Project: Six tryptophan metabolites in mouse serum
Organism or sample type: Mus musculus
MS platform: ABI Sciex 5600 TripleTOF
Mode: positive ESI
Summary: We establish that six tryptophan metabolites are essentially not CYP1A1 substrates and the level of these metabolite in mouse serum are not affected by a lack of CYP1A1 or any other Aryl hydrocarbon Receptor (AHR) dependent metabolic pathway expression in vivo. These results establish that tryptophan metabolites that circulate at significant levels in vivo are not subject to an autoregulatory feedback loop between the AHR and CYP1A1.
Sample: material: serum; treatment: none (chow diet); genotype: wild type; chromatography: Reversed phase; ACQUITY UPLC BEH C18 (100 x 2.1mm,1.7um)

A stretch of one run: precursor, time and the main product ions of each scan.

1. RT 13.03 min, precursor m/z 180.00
| m/z | rel. int. |
|---|---|
| 108.0775 | 100 |

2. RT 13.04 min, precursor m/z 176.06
| m/z | rel. int. |
|---|---|
| 152.6657 | 100 |
| 93.9050 | 52 |

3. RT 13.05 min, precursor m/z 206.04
| m/z | rel. int. |
|---|---|
| 160.0966 | 100 |

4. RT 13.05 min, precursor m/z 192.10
| m/z | rel. int. |
|---|---|
| 192.1781 | 100 |
| 192.1348 | 67 |
| 192.0190 | 44 |
| 192.0992 | 44 |

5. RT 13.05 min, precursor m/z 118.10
| m/z | rel. int. |
|---|---|
| 58.0650 | 100 |
| 76.9310 | 20 |
| 59.0710 | 18 |
| 59.9284 | 17 |
| 72.9363 | 10 |
| 61.9266 | 9 |
| 71.9300 | 5 |
| 56.9414 | 4 |
| 55.9350 | 4 |
| 56.0491 | 2 |

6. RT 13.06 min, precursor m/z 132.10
| m/z | rel. int. |
|---|---|
| 62.9280 | 100 |
| 103.9526 | 25 |
| 72.9299 | 18 |
| 91.0558 | 16 |
| 90.9016 | 8 |
| 102.9514 | 4 |
| 89.9406 | 4 |

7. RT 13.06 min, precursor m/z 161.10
| m/z | rel. int. |
|---|---|
| 133.1008 | 100 |
| 91.0579 | 83 |
| 119.0837 | 68 |
| 79.0548 | 66 |
| 131.0794 | 57 |
| 114.9557 | 27 |
| 133.0635 | 21 |
| 93.0704 | 12 |

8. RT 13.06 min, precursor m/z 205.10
| m/z | rel. int. |
|---|---|
| 107.0869 | 100 |
| 117.0759 | 78 |
| 77.0352 | 74 |
| 135.0733 | 56 |
| 131.0516 | 55 |
| 105.0668 | 50 |
| 128.0623 | 41 |
| 119.0899 | 40 |
| 93.0282 | 35 |
| 93.0690 | 35 |
| 187.1466 | 33 |
| 177.0671 | 32 |
| 149.0199 | 15 |
| 91.0538 | 12 |
| 88.9727 | 11 |
| 65.0354 | 10 |

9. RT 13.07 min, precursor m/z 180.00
| m/z | rel. int. |
|---|---|
| 134.0576 | 100 |
| 162.1230 | 27 |

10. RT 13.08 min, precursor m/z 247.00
| m/z | rel. int. |
|---|---|
| 229.1425 | 100 |
| 124.0830 | 77 |
| 173.0944 | 54 |
| 125.0955 | 49 |
| 91.0565 | 42 |
| 211.1490 | 32 |
| 201.1280 | 31 |
| 187.1080 | 30 |
| 171.1027 | 29 |
| 229.1903 | 25 |
| 219.0351 | 24 |
| 119.0830 | 24 |
| 191.1056 | 23 |
| 163.0756 | 21 |
| 83.0878 | 20 |
| 227.0849 | 17 |
| 69.0680 | 14 |
| 131.0758 | 13 |
| 125.0588 | 12 |
| 109.0583 | 11 |
| 165.0966 | 7 |
| 159.0730 | 7 |
| 149.0647 | 7 |
| 145.0966 | 7 |
| 135.1184 | 6 |
| 135.0839 | 6 |
| 107.0825 | 6 |

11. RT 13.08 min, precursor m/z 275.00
| m/z | rel. int. |
|---|---|
| 257.1891 | 100 |
| 145.1037 | 88 |
| 257.1688 | 79 |
| 125.0933 | 71 |
| 217.1642 | 66 |
| 119.0838 | 58 |
| 133.0991 | 57 |
| 112.9847 | 47 |
| 171.1056 | 47 |
| 147.1091 | 43 |
| 175.1106 | 35 |
| 135.0823 | 31 |
| 131.0847 | 31 |
| 229.1208 | 27 |
| 91.0538 | 25 |
| 83.0871 | 24 |
| 177.0051 | 24 |
| 157.0951 | 22 |
| 67.0517 | 22 |
| 149.1000 | 22 |
| 97.0983 | 18 |
| 197.1274 | 13 |
| 55.0188 | 7 |

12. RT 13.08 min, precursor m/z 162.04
| m/z | rel. int. |
|---|---|
| 73.0279 | 100 |
| 116.0699 | 28 |
| 57.9346 | 16 |
| 70.0668 | 14 |
| 116.0809 | 8 |
| 130.0663 | 5 |
| 146.1034 | 3 |

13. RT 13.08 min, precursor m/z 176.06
| m/z | rel. int. |
|---|---|
| 146.0954 | 100 |
| 72.9361 | 47 |
| 79.0524 | 25 |

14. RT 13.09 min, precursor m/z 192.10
| m/z | rel. int. |
|---|---|
| 91.0546 | 100 |
| 136.1230 | 61 |
| 80.0533 | 47 |

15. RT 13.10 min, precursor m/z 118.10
| m/z | rel. int. |
|---|---|
| 58.0649 | 100 |
| 59.0730 | 33 |
| 59.9296 | 19 |
| 72.9356 | 15 |
| 76.9328 | 14 |
| 61.9277 | 11 |
| 55.9328 | 6 |
| 71.9287 | 6 |
| 56.0485 | 5 |
| 58.9389 | 4 |
| 98.9607 | 4 |
| 89.9394 | 4 |
| 57.9359 | 3 |

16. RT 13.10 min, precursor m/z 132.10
| m/z | rel. int. |
|---|---|
| 62.9285 | 100 |
| 90.9085 | 30 |
| 73.9373 | 10 |
| 72.9292 | 10 |
| 63.9276 | 9 |
| 103.9566 | 9 |
| 61.9283 | 7 |
| 72.9412 | 6 |

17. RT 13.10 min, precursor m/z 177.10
| m/z | rel. int. |
|---|---|
| 149.0220 | 100 |
| 94.8972 | 87 |
| 91.0551 | 37 |
| 135.9246 | 37 |
| 129.0669 | 36 |
| 159.0759 | 33 |
| 153.0123 | 32 |
| 93.0323 | 30 |
| 65.0367 | 27 |
| 59.9326 | 26 |
| 67.0498 | 26 |
| 131.0811 | 21 |
| 77.0374 | 21 |
| 81.0687 | 19 |
| 133.0998 | 18 |
| 117.0686 | 17 |
| 79.0495 | 14 |
| 107.0845 | 14 |
| 149.0468 | 13 |
| 121.1003 | 12 |
| 105.0738 | 8 |
| 57.9402 | 4 |

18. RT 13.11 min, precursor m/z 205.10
| m/z | rel. int. |
|---|---|
| 146.0616 | 100 |
| 115.0549 | 89 |
| 187.1053 | 85 |
| 123.0771 | 69 |
| 117.0685 | 22 |
| 105.0721 | 21 |

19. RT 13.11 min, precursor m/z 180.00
| m/z | rel. int. |
|---|---|
| 91.0533 | 100 |
| 138.0978 | 99 |

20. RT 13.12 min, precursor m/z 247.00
| m/z | rel. int. |
|---|---|
| 229.1424 | 100 |
| 145.1028 | 35 |
| 133.0993 | 22 |
| 187.1101 | 22 |
| 229.1609 | 20 |
| 187.1454 | 18 |
| 191.1059 | 13 |
| 171.0995 | 13 |
| 149.0942 | 12 |
| 105.0634 | 10 |
| 83.0834 | 9 |
| 131.0841 | 7 |
| 125.1032 | 7 |
| 201.1293 | 5 |
| 117.0654 | 3 |
| 79.0536 | 3 |

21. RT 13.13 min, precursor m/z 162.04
| m/z | rel. int. |
|---|---|
| 73.0295 | 100 |
| 116.0741 | 25 |
| 70.0668 | 14 |
| 146.0945 | 13 |
| 106.0706 | 10 |
| 116.0626 | 8 |
| 77.0427 | 4 |
| 98.9578 | 2 |
| 91.0579 | 2 |

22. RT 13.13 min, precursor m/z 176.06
| m/z | rel. int. |
|---|---|
| 115.0527 | 100 |
| 161.0948 | 30 |
| 160.1127 | 29 |
| 144.0851 | 28 |
| 130.0686 | 27 |
| 120.0918 | 26 |

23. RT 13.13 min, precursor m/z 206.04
| m/z | rel. int. |
|---|---|
| 206.1294 | 100 |

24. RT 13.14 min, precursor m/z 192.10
| m/z | rel. int. |
|---|---|
| 192.1765 | 100 |

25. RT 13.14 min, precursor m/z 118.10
| m/z | rel. int. |
|---|---|
| 58.0647 | 100 |
| 59.0711 | 13 |
| 72.9371 | 8 |
| 76.9341 | 7 |
| 61.9268 | 6 |
| 91.0532 | 5 |
| 89.9454 | 5 |
| 59.9280 | 4 |
| 89.9373 | 1 |
| 76.9468 | 1 |

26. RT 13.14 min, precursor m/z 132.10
| m/z | rel. int. |
|---|---|
| 62.9309 | 100 |
| 56.0466 | 10 |
| 61.9266 | 7 |

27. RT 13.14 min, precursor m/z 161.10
| m/z | rel. int. |
|---|---|
| 119.0861 | 100 |
| 133.0663 | 70 |
| 91.0532 | 68 |
| 161.1025 | 39 |
| 133.0964 | 35 |
| 105.0691 | 31 |
| 115.0512 | 22 |

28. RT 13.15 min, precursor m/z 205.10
| m/z | rel. int. |
|---|---|
| 123.0809 | 100 |
| 149.0234 | 92 |
| 128.0641 | 51 |
| 79.0536 | 40 |
| 159.0776 | 38 |
| 159.1239 | 38 |
| 187.1499 | 31 |
| 91.0512 | 14 |
| 91.0606 | 14 |

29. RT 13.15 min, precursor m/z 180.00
| m/z | rel. int. |
|---|---|
| 162.1428 | 100 |
| 137.0913 | 92 |
| 92.0581 | 50 |

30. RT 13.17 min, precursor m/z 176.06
| m/z | rel. int. |
|---|---|
| 160.1148 | 100 |
| 131.0721 | 90 |

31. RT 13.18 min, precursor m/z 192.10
| m/z | rel. int. |
|---|---|
| 159.9764 | 100 |
| 134.0993 | 92 |
| 91.0507 | 75 |

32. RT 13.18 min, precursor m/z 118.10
| m/z | rel. int. |
|---|---|
| 58.0644 | 100 |
| 59.0719 | 33 |
| 72.9403 | 19 |
| 59.9286 | 18 |
| 76.9329 | 15 |
| 71.9288 | 11 |
| 55.9344 | 9 |
| 91.0541 | 5 |

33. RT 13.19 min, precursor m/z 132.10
| m/z | rel. int. |
|---|---|
| 62.9281 | 100 |
| 103.9540 | 22 |
| 103.9650 | 17 |
| 62.9388 | 17 |
| 71.9292 | 13 |
| 72.9368 | 11 |
| 61.9287 | 10 |
| 55.9368 | 10 |
| 63.9288 | 7 |
| 102.9560 | 4 |

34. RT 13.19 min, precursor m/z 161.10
| m/z | rel. int. |
|---|---|
| 133.0654 | 100 |
| 119.0822 | 76 |
| 91.0528 | 74 |
| 145.0995 | 42 |
| 115.0923 | 37 |
| 115.0560 | 37 |
| 146.0861 | 31 |
| 73.9310 | 22 |
| 133.1040 | 20 |
| 57.9333 | 13 |
| 105.0693 | 9 |
| 77.0373 | 8 |

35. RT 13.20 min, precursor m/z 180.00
| m/z | rel. int. |
|---|---|
| 138.1389 | 100 |
| 57.9387 | 65 |
| 95.0846 | 62 |
| 82.0715 | 58 |
| 138.9630 | 50 |
| 73.0272 | 18 |

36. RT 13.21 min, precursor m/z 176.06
| m/z | rel. int. |
|---|---|
| 160.1113 | 100 |
| 59.9322 | 31 |

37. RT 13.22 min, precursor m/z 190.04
| m/z | rel. int. |
|---|---|
| 134.1022 | 100 |

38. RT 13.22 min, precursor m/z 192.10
| m/z | rel. int. |
|---|---|
| 132.0846 | 100 |
| 81.0698 | 78 |
| 57.9368 | 50 |
| 92.0552 | 42 |

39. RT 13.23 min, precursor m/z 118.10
| m/z | rel. int. |
|---|---|
| 58.0649 | 100 |
| 59.0715 | 27 |
| 59.9309 | 27 |
| 72.9365 | 18 |
| 76.9327 | 12 |
| 89.9405 | 11 |
| 61.9265 | 10 |
| 76.9419 | 5 |
| 57.9362 | 2 |
| 71.9309 | 1 |

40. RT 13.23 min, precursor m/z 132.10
| m/z | rel. int. |
|---|---|
| 62.9285 | 100 |
| 61.9284 | 37 |
| 103.9546 | 30 |
| 72.9346 | 20 |
| 90.8996 | 15 |
| 73.9383 | 13 |
| 69.0700 | 3 |
